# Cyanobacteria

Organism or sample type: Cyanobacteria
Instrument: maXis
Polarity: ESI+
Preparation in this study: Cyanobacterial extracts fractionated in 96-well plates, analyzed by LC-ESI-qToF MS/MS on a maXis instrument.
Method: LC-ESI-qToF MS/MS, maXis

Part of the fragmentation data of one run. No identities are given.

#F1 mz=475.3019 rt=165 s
131.0734 [68], 140.0696 [68], 163.0584 [77], 177.1093 [100], 178.0826 [78], 201.9987 [72], 207.1076 [72], 219.1222 [70], 235.0347 [70], 240.0633 [75], 249.1622 [73], 251.1578 [85], 252.1301 [85], 252.1807 [85], 255.0838 [70], 259.1107 [78], 265.1414 [85], 268.1447 [70], 270.1380 [80], 288.0672 [78], 293.1321 [75], 302.0335 [75], 309.0532 [85], 316.0403 [75], 322.8838 [77], 358.0047 [90], 365.0616 [70], 385.4296 [78], 395.1065 [78], 396.1218 [93], 412.0305 [88], 414.2714 [83], 425.7602 [78], 454.2383 [70], 457.0718 [77], 459.2815 [70]

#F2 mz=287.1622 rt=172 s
105.0701 [100], 108.0434 [29], 132.1115 [34], 135.1209 [32], 149.1018 [35], 162.0552 [61], 180.0697 [36], 190.0468 [28], 194.0432 [33], 197.1157 [29], 199.0853 [49], 201.1088 [41], 209.0827 [33], 209.1086 [37], 210.0806 [29], 217.0943 [47], 221.1714 [33], 224.1350 [29], 228.0158 [31], 228.0910 [28], 228.1210 [37], 228.1601 [37], 230.0759 [29], 232.1483 [34], 233.1257 [31], 241.1731 [30], 243.1333 [37], 243.9999 [31], 250.1244 [28], 253.0943 [28], 261.0942 [36], 271.1476 [97], 280.9044 [29], 285.0925 [31], 285.1168 [50], 285.2973 [31]

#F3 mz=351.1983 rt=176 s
122.0687 [10], 134.1119 [11], 166.0170 [10], 171.1068 [10], 180.0426 [13], 183.0969 [11], 184.0946 [12], 186.0709 [10], 195.0647 [12], 219.1370 [10], 241.1082 [10], 243.9097 [13], 253.1656 [14], 257.1292 [25], 259.1139 [11], 272.1032 [18], 275.2068 [10], 276.8434 [10], 278.9998 [11], 285.1328 [12], 291.1396 [11], 291.1966 [11], 292.7268 [10], 293.1969 [13], 297.2056 [11], 299.0734 [15], 302.1097 [13], 315.1530 [11], 325.1442 [11], 326.0706 [11], 330.1295 [12], 331.2061 [12], 335.1054 [12], 349.1176 [15], 349.1974 [100], 349.2596 [12]

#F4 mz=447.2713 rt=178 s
105.0769 [76], 110.0382 [55], 130.1566 [67], 134.0564 [54], 137.0461 [100], 149.0603 [97], 210.1744 [60], 211.0647 [60], 212.0763 [49], 219.0922 [55], 243.0858 [56], 245.1168 [61], 255.1057 [61], 261.1485 [58], 262.1400 [62], 275.1635 [55], 276.1018 [65], 293.0193 [61], 305.0878 [53], 309.0773 [58], 312.0865 [53], 316.0894 [52], 332.1461 [55], 336.1112 [71], 337.1737 [52], 349.1604 [52], 366.0085 [52], 367.1778 [60], 368.1093 [66], 369.1869 [60], 384.1682 [53], 397.1915 [52], 409.1588 [54], 428.1447 [52], 431.2469 [51], 445.3340 [69]

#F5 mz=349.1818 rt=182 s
105.0689 [29], 121.0650 [14], 126.0508 [15], 136.0849 [13], 138.0513 [15], 148.0708 [26], 154.0186 [13], 154.1348 [14], 155.0676 [16], 165.1156 [12], 166.0887 [16], 167.1419 [13], 171.1015 [23], 173.1144 [16], 174.0714 [20], 175.1127 [18], 176.0330 [14], 192.0330 [16], 199.0875 [14], 202.0892 [15], 202.1486 [13], 228.1032 [15], 236.0915 [13], 237.1077 [13], 254.1057 [13], 254.1406 [14], 272.1234 [15], 277.1315 [13], 281.2247 [13], 295.2249 [15], 305.1434 [14], 310.1842 [15], 317.1636 [14], 319.1577 [18], 327.1243 [13], 347.1813 [100]

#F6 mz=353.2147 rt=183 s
78.0726 [5], 105.0723 [6], 121.0649 [5], 154.0901 [6], 161.0846 [6], 168.1059 [6], 169.1287 [6], 173.0566 [5], 189.1344 [7], 193.1568 [5], 219.0189 [5], 226.9710 [5], 228.1328 [6], 235.1351 [5], 239.1835 [5], 249.1305 [5], 251.1701 [5], 255.0707 [5], 264.0865 [6], 271.1657 [5], 275.2003 [9], 276.0819 [5], 276.1349 [5], 280.0575 [6], 283.0829 [5], 293.0840 [5], 302.1854 [5], 306.1211 [5], 308.1928 [6], 310.0262 [6], 325.3447 [5], 326.1672 [6], 330.1508 [5], 351.1406 [7], 351.2089 [100], 351.2997 [5]

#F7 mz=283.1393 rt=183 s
105.0708 [39], 143.0337 [50], 149.0651 [47], 153.9641 [61], 158.0329 [37], 159.0653 [40], 163.1116 [40], 163.1446 [54], 172.0998 [50], 187.1173 [49], 187.1472 [36], 199.1435 [37], 201.0900 [53], 204.1054 [39], 212.1843 [39], 213.1586 [38], 214.1514 [36], 216.0983 [76], 229.1288 [40], 229.1920 [41], 232.1449 [37], 233.1345 [39], 236.1340 [44], 242.0636 [36], 243.1080 [45], 247.2400 [46], 249.1305 [59], 252.7337 [49], 261.0874 [41], 267.1003 [38], 267.1449 [44], 273.0910 [40], 278.0960 [49], 281.1720 [100], 281.2096 [55], 281.2536 [69]

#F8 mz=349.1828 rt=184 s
105.0708 [12], 106.0789 [13], 124.0057 [11], 141.0816 [17], 142.0951 [11], 145.0854 [12], 154.0827 [11], 167.1417 [12], 168.1079 [15], 179.1542 [14], 190.1429 [13], 191.0743 [12], 194.0873 [12], 197.0847 [17], 198.1281 [12], 202.0550 [11], 229.0952 [11], 237.1504 [14], 251.1359 [11], 266.0953 [11], 272.0528 [15], 281.3478 [13], 285.1223 [12], 285.1929 [12], 287.0949 [11], 296.2371 [11], 299.1143 [12], 299.1384 [14], 303.1721 [12], 313.1491 [11], 315.0890 [11], 315.1388 [11], 317.1124 [12], 319.0933 [12], 333.1574 [12], 347.1829 [100]

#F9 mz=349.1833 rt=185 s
121.0626 [7], 134.0287 [7], 138.9387 [7], 145.1117 [6], 150.1384 [8], 162.9768 [8], 165.0999 [8], 182.1176 [7], 187.1171 [7], 191.1182 [6], 199.1180 [7], 213.0634 [7], 214.1571 [7], 221.0628 [7], 254.1444 [9], 262.1462 [7], 264.1283 [7], 268.9399 [6], 270.0115 [8], 273.0678 [8], 277.2126 [12], 285.1188 [8], 291.1213 [8], 291.2014 [8], 293.1145 [7], 297.0938 [8], 299.0487 [6], 303.1317 [8], 309.1611 [8], 317.1681 [9], 326.1095 [7], 329.1558 [6], 332.1241 [7], 340.7604 [7], 347.1839 [100], 347.2691 [7]

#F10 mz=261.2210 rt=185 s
103.0569 [27], 105.0700 [100], 106.0706 [24], 115.0747 [44], 115.9609 [30], 130.1588 [24], 141.1453 [29], 161.0618 [25], 163.1064 [18], 180.9887 [24], 187.0137 [24], 191.1099 [21], 194.1149 [30], 196.0633 [25], 198.9608 [24], 205.1658 [27], 213.0886 [19], 214.1105 [21], 214.2240 [22], 217.1438 [25], 221.1029 [18], 222.0094 [23], 229.1617 [20], 232.1054 [28], 240.0860 [19], 241.0892 [18], 242.2028 [22], 243.0087 [23], 259.1304 [14], 259.2139 [36]

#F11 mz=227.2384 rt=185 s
96.0976 [76], 97.0520 [100], 97.9686 [55], 105.0728 [62], 109.0987 [61], 111.0928 [70], 121.9611 [71], 122.9927 [62], 139.0372 [71], 145.1069 [83], 145.9279 [76], 153.9566 [68], 157.1662 [36], 158.1730 [77], 161.1325 [62], 163.0708 [58], 164.9900 [79], 165.0411 [88], 165.0641 [59], 170.0849 [71], 171.0778 [62], 185.1162 [55], 196.0996 [80], 197.1292 [67], 201.0914 [61], 202.1002 [70], 207.1008 [88], 208.1050 [59], 209.0938 [68], 209.1217 [64], 211.1303 [53], 212.1588 [55], 219.0747 [53], 225.0859 [55]

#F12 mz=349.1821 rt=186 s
107.0877 [11], 122.0973 [15], 139.0750 [12], 143.0861 [12], 154.0655 [15], 155.0031 [11], 155.1022 [11], 160.1389 [11], 163.1088 [11], 173.0776 [10], 173.1326 [10], 175.0705 [13], 176.0725 [10], 179.0884 [11], 185.1084 [11], 195.1256 [10], 199.0003 [10], 221.1132 [11], 222.1163 [10], 225.0533 [11], 227.1120 [13], 227.1330 [11], 231.1001 [12], 231.1274 [12], 245.0764 [14], 255.0899 [10], 271.1772 [10], 275.1999 [14], 288.1176 [11], 289.1251 [12], 294.1447 [12], 311.1942 [14], 315.1951 [12], 330.1003 [10], 332.1934 [11], 347.1821 [100]

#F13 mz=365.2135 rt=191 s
105.0696 [25], 137.0383 [18], 162.0602 [23], 162.0779 [18], 163.0354 [17], 165.1001 [22], 168.1028 [18], 178.0885 [18], 189.0989 [31], 205.0947 [29], 209.1084 [18], 210.0534 [25], 216.1393 [19], 221.1162 [21], 222.1183 [27], 225.1340 [18], 233.1149 [24], 245.0515 [21], 246.1149 [18], 248.1202 [21], 251.1305 [18], 252.1078 [18], 290.1412 [18], 300.1100 [17], 310.1419 [19], 314.1008 [18], 319.0046 [22], 331.1281 [24], 332.1402 [22], 337.1908 [34], 342.0699 [18], 351.2476 [19], 362.1962 [25], 363.1742 [100], 363.2100 [31], 363.2483 [25]

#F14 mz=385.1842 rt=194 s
93.0727 [46], 102.9459 [45], 105.0749 [60], 123.0811 [47], 134.9727 [45], 142.0287 [48], 201.0775 [56], 204.1055 [56], 219.1132 [46], 222.0748 [44], 227.1299 [49], 233.1193 [56], 240.8855 [52], 243.0462 [55], 244.1053 [49], 257.1217 [62], 258.7101 [59], 269.1589 [52], 289.1778 [73], 295.1523 [46], 296.1206 [58], 305.9261 [49], 323.1767 [45], 325.0612 [70], 328.1722 [54], 352.0909 [49], 353.1709 [55], 360.0330 [45], 367.2165 [47], 368.2354 [54], 382.2477 [46], 382.2904 [47], 383.0924 [47], 383.1606 [100], 383.2052 [70], 383.2704 [84]

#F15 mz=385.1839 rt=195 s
105.0730 [38], 120.0858 [33], 128.9470 [32], 145.0614 [40], 154.9905 [36], 185.1352 [34], 190.9752 [35], 191.1430 [34], 203.1029 [100], 204.1025 [38], 205.1313 [36], 207.0270 [32], 213.1564 [33], 220.0943 [37], 227.1418 [39], 230.9608 [39], 240.9938 [33], 249.0958 [33], 259.1282 [64], 272.7128 [39], 277.1873 [40], 280.0943 [41], 284.1167 [35], 305.1502 [45], 305.2372 [32], 307.1546 [41], 317.2119 [40], 323.1899 [71], 339.2193 [36], 343.2336 [34], 345.1942 [49], 354.1512 [43], 366.1767 [33], 379.1798 [33], 382.2843 [57], 383.1566 [56]

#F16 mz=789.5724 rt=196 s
109.1009 [33], 123.1187 [34], 131.0883 [37], 135.1174 [32], 145.1023 [31], 160.1264 [35], 161.1290 [46], 163.1091 [31], 167.0853 [32], 169.1055 [35], 171.1176 [61], 173.1313 [53], 175.1126 [35], 266.0208 [34], 287.1220 [33], 301.2073 [51], 327.2235 [30], 343.2620 [57], 377.1833 [37], 387.1699 [35], 426.1461 [30], 500.4161 [48], 609.5042 [46], 612.7053 [45], 617.3345 [33], 624.3708 [30], 627.5096 [40], 645.5204 [60], 709.7353 [33], 735.5862 [44], 741.2083 [32], 753.5919 [53], 771.5980 [100], 772.5988 [55], 772.9545 [44], 773.5952 [42]

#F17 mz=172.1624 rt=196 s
65.8883 [37], 116.1057 [74], 130.1227 [23], 130.1600 [100], 130.9662 [24], 131.1622 [31], 132.0087 [22], 134.9590 [39], 134.9751 [20], 135.9758 [23], 136.9778 [24], 139.0398 [24], 150.0606 [28], 154.0704 [34], 154.9981 [21], 155.0873 [22], 163.1117 [29], 164.1146 [39]

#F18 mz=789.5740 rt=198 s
105.0684 [33], 121.0994 [31], 145.1021 [40], 147.1210 [23], 160.1189 [19], 161.1316 [40], 163.1461 [39], 173.1297 [28], 177.1286 [20], 187.1541 [26], 201.1653 [27], 207.1265 [22], 236.1894 [20], 245.1576 [19], 289.2506 [29], 301.2149 [43], 302.2221 [22], 319.2253 [34], 327.2324 [24], 337.2445 [35], 343.2568 [29], 345.3131 [23], 444.2671 [19], 609.5061 [19], 627.5079 [63], 628.5104 [28], 645.5206 [34], 646.5209 [36], 673.3600 [20], 699.5547 [24], 715.1006 [20], 735.5770 [35], 753.5848 [24], 754.5851 [32], 771.5960 [100], 772.6005 [58]

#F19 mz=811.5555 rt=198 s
191.1516 [69], 297.1390 [69], 306.1946 [82], 330.0391 [66], 331.1355 [83], 354.1818 [72], 368.0755 [58], 369.1721 [62], 384.1882 [88], 391.2179 [78], 404.1190 [68], 410.2953 [68], 416.2464 [60], 440.1409 [58], 462.1360 [58], 481.2474 [72], 534.1271 [63], 550.2618 [66], 560.3537 [62], 579.1687 [77], 590.2412 [78], 619.7008 [62], 629.1492 [68], 629.7683 [68], 633.3091 [66], 637.2416 [100], 655.3073 [62], 671.2826 [71], 692.3271 [77], 736.9456 [60], 769.2526 [62], 771.2409 [58], 794.3751 [58], 801.6891 [71], 808.3425 [65], 809.5828 [89]

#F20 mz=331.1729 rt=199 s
105.0677 [59], 119.0848 [61], 140.1495 [53], 158.1205 [61], 162.0557 [52], 179.1010 [56], 189.0894 [60], 194.0457 [54], 194.0845 [52], 207.0930 [54], 211.1305 [54], 212.1380 [56], 213.1450 [60], 216.1071 [58], 219.0042 [68], 219.0808 [60], 230.1209 [49], 233.1163 [79], 242.0854 [60], 245.1667 [64], 260.1526 [58], 270.1556 [58], 274.1938 [59], 278.1196 [62], 288.1108 [58], 289.1521 [68], 291.0774 [54], 293.9842 [54], 299.1350 [54], 303.0613 [51], 304.0390 [54], 314.1841 [100], 320.0468 [62], 324.1756 [51], 329.0777 [87], 329.1066 [53]

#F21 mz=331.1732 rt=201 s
105.0688 [38], 113.0557 [37], 166.0655 [39], 166.0962 [44], 176.0724 [34], 180.0744 [47], 183.0879 [40], 189.0822 [34], 201.0803 [34], 210.1023 [41], 213.0607 [38], 234.0408 [35], 242.1287 [35], 247.1303 [36], 252.1171 [39], 253.1768 [34], 255.1572 [37], 259.2129 [44], 263.1300 [38], 264.2029 [35], 270.1130 [41], 270.9280 [44], 275.1963 [57], 275.9960 [35], 276.2083 [35], 279.2122 [38], 287.1141 [43], 293.1760 [34], 294.1241 [35], 294.2162 [38], 297.0665 [37], 313.1738 [94], 315.2072 [66], 329.0997 [47], 329.1421 [100], 329.1774 [44]

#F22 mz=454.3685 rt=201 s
100.1126 [31], 107.0877 [35], 119.0848 [36], 136.1126 [49], 137.0243 [31], 139.1171 [30], 142.1594 [100], 143.1636 [54], 157.0962 [28], 161.1351 [31], 163.0938 [36], 169.1284 [29], 221.1504 [30], 253.1325 [29], 265.1353 [30], 269.8514 [28], 276.1349 [29], 290.2495 [33], 291.1113 [33], 301.1484 [28], 314.1253 [31], 320.0645 [29], 342.1912 [35], 346.0823 [28], 369.6535 [32], 389.2630 [28], 393.1918 [30], 399.3082 [30], 409.1991 [28], 413.1375 [29], 418.2051 [28], 428.2023 [38], 439.2139 [29], 441.0927 [33], 449.2973 [30], 452.3670 [51]

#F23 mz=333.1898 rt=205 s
104.0474 [3], 115.0735 [4], 121.1022 [6], 123.0791 [3], 133.0837 [4], 151.1475 [3], 155.0875 [4], 157.0864 [3], 159.1158 [3], 169.0875 [4], 176.0199 [4], 185.1085 [3], 187.1556 [4], 190.1596 [4], 205.1202 [4], 206.0807 [4], 224.0248 [4], 225.0506 [3], 236.1481 [4], 239.1161 [3], 247.1305 [12], 249.1259 [4], 249.9136 [4], 253.1772 [3], 259.1477 [4], 263.1282 [4], 264.9640 [4], 269.1494 [3], 270.0611 [4], 271.1479 [4], 313.1811 [8], 314.1836 [3], 317.1829 [5], 331.0920 [3], 331.1376 [4], 331.1888 [100]

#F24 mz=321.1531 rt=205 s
119.0850 [93], 166.1426 [43], 201.0834 [63], 205.1220 [58], 208.1313 [55], 209.1551 [100], 218.1130 [66], 235.2209 [50], 237.1507 [49], 240.9835 [84], 245.1483 [53], 250.1213 [41], 252.1775 [44], 259.1652 [93], 263.1692 [49], 276.1385 [51], 295.9121 [48], 300.1378 [52], 303.1933 [40], 305.1707 [28], 305.2099 [52], 319.1324 [32], 319.2078 [41]

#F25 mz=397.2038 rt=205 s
99.0463 [73], 105.0669 [58], 107.0734 [65], 141.0842 [55], 144.0902 [61], 152.0787 [79], 163.0762 [62], 175.1075 [55], 185.0056 [65], 192.1268 [77], 193.1156 [65], 223.0696 [56], 225.0476 [86], 241.1824 [70], 242.2064 [83], 244.1056 [65], 255.0965 [62], 287.1729 [73], 289.1660 [62], 290.0228 [72], 290.1821 [62], 292.1993 [65], 298.1209 [65], 303.1854 [70], 308.1827 [56], 310.0476 [58], 311.9849 [55], 316.0510 [65], 321.1707 [56], 332.1901 [56], 333.1665 [61], 340.7281 [68], 349.1682 [56], 373.1364 [100], 395.2081 [62], 395.3657 [66]

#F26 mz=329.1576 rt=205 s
123.1188 [39], 127.0784 [46], 129.9866 [58], 149.0094 [51], 160.1214 [38], 165.1259 [37], 167.1445 [51], 183.1130 [42], 200.9423 [41], 208.0969 [36], 211.1279 [36], 213.0900 [46], 216.1015 [99], 224.9073 [39], 225.0745 [49], 225.1730 [36], 228.1060 [43], 233.1804 [37], 238.1048 [56], 239.0669 [47], 239.1192 [90], 247.1310 [100], 248.1352 [37], 251.1437 [38], 259.1299 [38], 267.0965 [46], 268.1205 [83], 275.2039 [53], 276.2056 [55], 286.2866 [40], 293.2120 [63], 297.1081 [47], 309.2212 [46], 313.1847 [92], 314.1081 [41], 327.2261 [52]

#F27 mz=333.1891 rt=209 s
105.0668 [8], 113.1030 [8], 129.0715 [9], 157.1013 [11], 159.1156 [9], 169.1148 [8], 182.1178 [9], 201.0973 [9], 213.0782 [10], 220.0569 [9], 230.0505 [10], 235.1291 [9], 236.9942 [9], 243.1238 [11], 243.9437 [8], 244.1209 [11], 249.1401 [9], 258.1024 [9], 258.2783 [11], 269.1427 [11], 269.1982 [10], 271.0887 [9], 272.1120 [10], 274.1017 [9], 275.1995 [8], 276.1019 [11], 285.1427 [9], 289.1895 [10], 299.2108 [11], 303.6818 [10], 304.0461 [9], 313.1749 [29], 324.9035 [11], 327.3005 [12], 327.9092 [12], 331.1881 [100]

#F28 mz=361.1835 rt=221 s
123.0853 [79], 140.0668 [60], 169.0818 [73], 173.0825 [70], 175.1514 [57], 190.0465 [66], 208.0532 [63], 211.0607 [58], 213.0749 [73], 225.1813 [75], 226.1409 [55], 240.1289 [64], 241.1198 [64], 243.0923 [100], 251.0845 [60], 257.0925 [60], 260.2034 [54], 278.1387 [72], 285.2496 [72], 315.1944 [58], 322.1680 [67], 341.1790 [58], 341.2408 [46], 341.6718 [69], 346.2298 [52], 359.2353 [63]

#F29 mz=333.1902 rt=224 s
235.1303 [1], 275.2002 [1], 331.1512 [5], 331.1882 [100]

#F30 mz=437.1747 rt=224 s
136.0845 [72], 146.0961 [81], 222.0921 [79], 230.0329 [87], 237.1101 [70], 240.1597 [85], 283.0757 [66], 287.1753 [74], 303.1275 [68], 315.2050 [70], 333.2163 [76], 347.1561 [68], 349.1689 [74], 354.1732 [70], 356.1797 [72], 359.2238 [100], 363.1542 [68], 367.1764 [83], 372.2938 [68], 375.0674 [76], 376.9003 [68], 383.2982 [77], 384.9246 [66], 385.1930 [49], 418.1962 [72], 420.1723 [74], 428.7659 [79], 429.7225 [79], 434.3351 [68]

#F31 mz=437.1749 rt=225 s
119.0868 [47], 135.9871 [51], 138.1284 [47], 155.0845 [60], 164.0683 [46], 193.0182 [48], 237.0580 [44], 256.1170 [45], 267.0924 [82], 276.2071 [51], 285.1050 [46], 291.1923 [51], 292.8791 [47], 300.1714 [49], 303.1230 [100], 305.1081 [51], 313.1696 [43], 315.0495 [47], 333.6560 [44], 349.1669 [100], 356.1845 [59], 359.1982 [64], 361.1338 [57], 366.6859 [47], 367.1785 [89], 369.1815 [45], 374.1815 [44], 375.2255 [43], 387.2747 [62], 413.2986 [58], 417.1551 [45], 417.7812 [55], 422.1367 [47], 427.2673 [56], 434.2060 [59], 435.2914 [46]

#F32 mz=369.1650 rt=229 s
149.1424 [6], 159.0799 [6], 187.0677 [7], 201.1305 [5], 201.9356 [6], 211.9895 [5], 218.1209 [7], 221.1174 [22], 223.1231 [6], 235.1212 [5], 258.0184 [6], 268.2609 [5], 269.0699 [8], 269.1874 [5], 289.2155 [6], 291.1172 [6], 291.2013 [6], 293.1785 [6], 293.2141 [7], 301.2339 [6], 306.0888 [6], 309.0344 [6], 310.1164 [7], 312.2332 [6], 315.1914 [8], 321.2717 [6], 327.0135 [6], 327.1846 [6], 327.6703 [6], 331.1862 [8], 332.1803 [5], 333.2034 [100], 334.2041 [27], 335.1367 [7], 335.2116 [5], 367.1597 [9]

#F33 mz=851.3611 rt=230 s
125.0602 [3], 217.0817 [5], 224.0297 [4], 246.1047 [4], 275.2221 [3], 300.0020 [4], 303.1539 [4], 304.1873 [3], 313.1411 [4], 332.2104 [3], 385.1779 [3], 407.1714 [4], 437.1907 [100], 438.1963 [36], 439.2014 [5], 440.2022 [4], 461.2617 [3], 480.2417 [4], 496.1631 [3], 509.0700 [4], 537.2615 [4], 555.4627 [3], 574.1006 [3], 577.5868 [4], 579.4583 [3], 587.2208 [3], 591.7335 [3], 606.9140 [3], 620.0796 [4], 739.9384 [3], 741.1731 [3], 783.3438 [4], 808.0089 [4], 816.6756 [4], 826.5268 [3], 837.4963 [4]

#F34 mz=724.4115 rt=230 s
143.0951 [6], 170.0871 [9], 217.0729 [6], 221.1172 [7], 253.0969 [6], 268.1208 [6], 284.1143 [7], 297.1422 [7], 305.0591 [6], 308.2262 [11], 310.2320 [6], 311.1862 [7], 335.2898 [7], 382.1920 [6], 397.1591 [6], 421.2535 [7], 434.3050 [6], 435.9032 [6], 437.1931 [100], 438.1946 [36], 439.2041 [9], 440.1932 [6], 453.0073 [6], 462.1468 [6], 484.2097 [7], 505.7215 [6], 523.0208 [6], 540.2639 [6], 550.6703 [8], 560.4125 [7], 565.2991 [6], 566.2647 [7], 596.2976 [6], 623.3745 [6], 644.8571 [6], 715.8534 [6]

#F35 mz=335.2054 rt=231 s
96.9518 [19], 109.1025 [21], 111.0799 [18], 121.0623 [21], 123.8790 [27], 129.0755 [20], 162.0573 [20], 166.0675 [18], 183.1149 [18], 206.0798 [18], 213.0920 [19], 216.1122 [20], 221.1142 [22], 223.1162 [21], 237.1833 [19], 239.0443 [18], 243.9335 [18], 253.1032 [18], 254.0031 [18], 257.9768 [19], 266.9782 [18], 273.1855 [21], 277.1402 [18], 289.1748 [18], 291.2021 [24], 292.0279 [19], 299.1581 [27], 299.2235 [26], 310.1268 [23], 317.2075 [20], 318.2184 [18], 319.1314 [20], 321.1361 [20], 322.2318 [21], 333.1436 [29], 333.2011 [100]

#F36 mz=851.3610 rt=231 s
55.9657 [5], 158.9594 [6], 193.0815 [5], 226.1046 [6], 258.0791 [8], 273.0605 [5], 273.1427 [5], 297.0896 [8], 300.0399 [6], 313.2150 [7], 354.1840 [8], 386.2057 [6], 395.2294 [5], 432.8711 [6], 437.1941 [100], 438.1973 [37], 438.3136 [5], 439.1965 [6], 439.2333 [6], 442.1494 [5], 442.2665 [6], 463.0756 [5], 471.0147 [6], 479.1389 [6], 500.2896 [6], 506.3795 [5], 511.1375 [6], 521.1881 [6], 547.2990 [5], 550.2593 [5], 593.2884 [6], 686.8629 [7], 691.0992 [5], 712.9491 [8], 756.3111 [5], 795.6060 [7]

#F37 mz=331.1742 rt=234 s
131.0865 [31], 133.0648 [32], 138.9830 [29], 163.1467 [40], 169.1049 [32], 176.9788 [38], 194.0201 [31], 195.1409 [30], 213.0978 [37], 217.1169 [33], 222.1245 [31], 230.1051 [32], 232.9241 [34], 247.2080 [41], 251.1583 [93], 252.1543 [35], 255.0859 [30], 268.1273 [31], 271.0681 [33], 272.1209 [34], 275.0768 [34], 277.2156 [74], 279.2180 [32], 283.1122 [30], 286.0732 [38], 287.0772 [33], 289.0835 [32], 291.2365 [31], 297.1136 [36], 308.9924 [35], 312.7257 [43], 314.1808 [31], 315.1899 [39], 321.1540 [36], 327.2957 [30], 329.1735 [100]

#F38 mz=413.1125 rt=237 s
105.0725 [10], 113.0560 [8], 152.0706 [8], 152.1049 [9], 159.1125 [8], 163.8107 [9], 171.1163 [8], 173.0979 [8], 208.1073 [9], 217.1167 [9], 221.1126 [37], 222.1161 [13], 243.0422 [8], 251.0399 [8], 267.0887 [8], 275.2032 [8], 276.9281 [8], 282.1318 [9], 287.0062 [8], 326.6982 [10], 333.2037 [100], 334.2073 [29], 335.2176 [39], 344.2546 [10], 346.2255 [11], 349.1533 [9], 351.1828 [8], 364.0871 [8], 367.7416 [10], 369.1983 [8], 370.1115 [9], 395.1501 [8], 403.1735 [10], 404.2603 [9], 404.7014 [11], 411.2078 [19]

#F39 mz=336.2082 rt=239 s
127.0711 [30], 147.0837 [26], 149.0986 [46], 157.1031 [23], 171.1138 [24], 173.0953 [26], 173.1319 [25], 174.9013 [27], 179.0977 [25], 193.0677 [32], 199.1389 [32], 223.1102 [23], 231.1053 [31], 232.0380 [27], 238.1098 [55], 253.1253 [24], 260.0906 [23], 261.1058 [32], 261.1429 [58], 268.1172 [100], 274.1368 [24], 275.1229 [32], 277.0805 [32], 283.0887 [23], 291.1451 [27], 291.1850 [27], 292.1264 [24], 293.1307 [24], 295.1683 [38], 298.1155 [25], 300.0295 [23], 300.1984 [24], 306.1374 [39], 309.8885 [25], 319.1918 [23], 334.2007 [49]

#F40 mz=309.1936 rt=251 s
59.9312 [2], 97.0420 [2], 108.0617 [2], 110.0693 [2], 119.0862 [3], 125.0965 [3], 128.0603 [2], 133.0985 [2], 137.0949 [3], 143.0834 [2], 145.1019 [3], 161.1007 [2], 171.0802 [2], 171.1019 [2], 175.1073 [4], 179.1113 [2], 181.0983 [2], 187.1087 [2], 189.1100 [2], 205.1184 [2], 209.1050 [2], 211.1299 [3], 214.9205 [2], 223.1333 [10], 223.1672 [2], 233.1188 [2], 237.1628 [2], 245.2036 [2], 255.1738 [2], 263.1957 [3], 273.1859 [9], 290.9851 [2], 291.1955 [100], 292.1959 [22], 292.3106 [2], 307.1817 [3]
